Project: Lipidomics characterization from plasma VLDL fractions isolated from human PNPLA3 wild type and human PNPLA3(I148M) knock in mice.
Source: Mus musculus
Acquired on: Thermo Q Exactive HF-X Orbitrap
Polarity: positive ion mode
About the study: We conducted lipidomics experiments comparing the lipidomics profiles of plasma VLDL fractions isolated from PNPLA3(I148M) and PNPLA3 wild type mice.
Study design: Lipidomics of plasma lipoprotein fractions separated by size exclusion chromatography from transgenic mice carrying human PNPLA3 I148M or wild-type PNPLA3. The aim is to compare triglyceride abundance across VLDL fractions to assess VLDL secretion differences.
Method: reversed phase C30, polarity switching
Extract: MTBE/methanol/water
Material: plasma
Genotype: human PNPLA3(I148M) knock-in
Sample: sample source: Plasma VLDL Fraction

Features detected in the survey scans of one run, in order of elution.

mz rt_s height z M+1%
299.2732 1317 5.8e5 - -
290.2689 1317 5.8e5 - -
963.9069 1317 5.5e5 1 91
255.2107 1317 5.5e5 - -
717.7234 1317 5.3e5 - -
319.2842 1317 4.9e5 - -
300.2017 1317 4.6e5 - -
332.1490 1317 4.6e5 - -
329.2457 1317 4.5e5 - -
666.6014 1317 4.4e5 - -
207.2107 1317 4.3e5 - -
203.1390 1317 3.9e5 - -
202.1381 1317 3.7e5 - -
235.2420 1317 8.4e5 - -
224.9171 1317 8.2e5 - -
967.8824 1317 7.2e5 1 80
270.2426 1317 7.0e5 - -
452.3947 1317 6.4e5 - -
684.6129 1317 6.3e5 - -
393.3204 1317 6.1e5 - -
263.1250 1317 5.7e5 - -
952.8337 1317 5.0e5 - -
271.2418 1317 4.8e5 - -
333.1880 1317 4.7e5 - -
319.1725 1317 4.7e5 - -
209.1536 1317 4.4e5 - -
730.6521 1317 4.3e5 - -
279.0932 1317 4.2e5 - -
350.2980 1317 4.0e5 - -
381.1497 1317 3.9e5 - -
533.5407 1317 3.5e5 - -
321.2644 1317 3.5e5 - -
669.6292 1317 3.4e5 - -
589.6034 1317 3.3e5 - -
209.1648 1317 3.3e5 - -
477.4783 1317 2.7e5 - -
214.1802 1317 2.7e5 - -
211.1692 1317 2.4e5 - -
205.1951 1318 8.9e5 - -
367.3248 1318 8.3e5 - -
221.2263 1318 7.6e5 - -
719.6499 1318 6.3e5 - -
231.0936 1318 4.8e5 - -
686.6568 1318 4.6e5 - -
421.3516 1318 3.8e5 - -
509.4749 1318 3.5e5 - -
679.6347 1318 3.4e5 - -
667.6627 1318 3.0e5 - -
681.4844 1319 9.1e5 - -
683.6091 1319 8.2e5 - -
352.3207 1319 8.2e5 - -
304.2494 1319 6.4e5 - -
723.5128 1319 5.9e5 - -
327.3039 1319 5.5e5 - -
224.9212 1319 5.0e5 - -
419.3155 1319 4.7e5 - -
224.1757 1319 4.5e5 - -
239.0801 1319 3.6e5 - -
295.1878 1319 3.0e5 - -
408.3684 1320 6.6e5 - -
306.2719 1320 6.3e5 - -
392.2878 1320 6.0e5 - -
339.0514 1320 4.5e5 - -
213.0983 1320 3.1e5 - -
276.1191 1320 3.1e5 - -
411.3513 1321 6.9e5 - -
683.6576 1321 6.6e5 - -
505.5092 1321 5.2e5 - -
294.1549 1321 4.0e5 - -
214.2166 1321 3.2e5 - -
279.1583 1321 2.7e5 - -
556.4425 1321 2.7e5 - -
268.1761 1321 2.6e5 - -
659.6009 1321 2.2e5 - -
289.1621 1321 2.0e5 - -
336.3108 1322 6.0e5 - -
261.2424 1322 4.4e5 - -
338.2174 1322 4.2e5 - -
933.8600 1322 3.5e5 - -
512.3011 1322 2.9e5 - -
341.1116 1322 2.2e5 - -
222.1712 1322 1.8e5 - -
886.8231 1323 7.8e5 1 68
268.0143 1323 7.0e5 - -
409.2548 1323 3.5e5 - -
510.4050 1323 2.6e5 - -
280.1761 1323 2.3e5 - -
1126.1215 1323 2.1e5 - -
295.2128 1323 2.0e5 - -
227.1868 1323 1.8e5 - -
381.3520 1324 3.0e5 - -
254.1244 1324 2.7e5 - -
260.1354 1324 2.6e5 - -
909.7894 1324 9.2e5 1 60
975.8712 1324 9.2e5 1 65
751.5185 1324 5.0e5 - -
546.2858 1324 3.3e5 - -
1007.8658 1324 2.9e5 - -
875.7549 1324 2.8e5 - -
549.4822 1324 1.7e5 - -
